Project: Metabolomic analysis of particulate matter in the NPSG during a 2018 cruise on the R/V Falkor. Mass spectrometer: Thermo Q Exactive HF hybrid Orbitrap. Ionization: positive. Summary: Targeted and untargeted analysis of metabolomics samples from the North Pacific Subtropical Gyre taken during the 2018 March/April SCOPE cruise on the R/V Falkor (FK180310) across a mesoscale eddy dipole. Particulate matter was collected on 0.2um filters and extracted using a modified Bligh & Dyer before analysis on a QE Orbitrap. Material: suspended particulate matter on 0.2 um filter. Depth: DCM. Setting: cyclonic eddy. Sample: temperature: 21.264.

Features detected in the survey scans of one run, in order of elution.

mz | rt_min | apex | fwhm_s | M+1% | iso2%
257.102 | 7.22 | 6.0e4 | 79 | - | -
119.069 | 7.22 | 5.5e4 | 94 | - | -
420.223 | 7.22 | 4.7e4 | 8 | - | -
132.066 | 7.22 | 4.4e4 | 11 | - | -
182.032 | 7.22 | 4.4e4 | 6 | - | -
136.022 | 7.22 | 4.0e4 | 12 | - | -
432.260 | 7.24 | 5.0e4 | 21 | - | -
105.074 | 7.25 | 5.9e4 | 45 | - | -
313.045 | 7.25 | 5.6e4 | 8 | - | -
101.080 | 7.25 | 5.2e4 | 23 | - | -
60.065 | 7.25 | 4.8e4 | 30 | - | -
243.159 | 7.25 | 4.5e4 | 53 | - | -
123.117 | 7.27 | 2.1e5 | 17 | - | -
63.064 | 7.27 | 1.3e5 | 396 | - | -
190.108 | 7.28 | 2.7e5 | 328 | - | -
85.077 | 7.28 | 2.5e5 | 5 | - | -
166.098 | 7.28 | 2.2e5 | 4 | - | -
155.070 | 7.28 | 2.2e5 | 483 | - | -
152.082 | 7.28 | 2.2e5 | 5 | - | -
110.061 | 7.28 | 2.1e5 | 490 | - | -
156.078 | 7.28 | 2.0e5 | 3 | - | -
131.118 | 7.28 | 2.0e5 | 502 | - | -
210.161 | 7.28 | 1.9e5 | 6 | - | -
158.154 | 7.28 | 1.7e5 | 119 | - | -
154.086 | 7.28 | 1.6e5 | 484 | - | -
101.108 | 7.28 | 1.5e5 | 6 | - | -
139.087 | 7.28 | 1.4e5 | 5 | - | -
225.208 | 7.28 | 1.3e5 | 134 | - | -
98.061 | 7.28 | 1.2e5 | 117 | - | -
247.167 | 7.28 | 1.2e5 | 6 | - | -
133.102 | 7.28 | 1.2e5 | 138 | - | -
153.102 | 7.28 | 1.1e5 | 14 | - | -
267.122 | 7.28 | 1.1e5 | 18 | - | -
186.160 | 7.28 | 9.8e4 | 59 | - | -
226.108 | 7.28 | 9.1e4 | 139 | - | -
116.119 | 7.28 | 8.9e4 | 7 | - | -
183.113 | 7.28 | 8.3e4 | 128 | - | -
281.138 | 7.28 | 7.7e4 | 25 | - | -
325.164 | 7.28 | 7.4e4 | 29 | - | -
237.112 | 7.28 | 7.2e4 | 133 | - | -
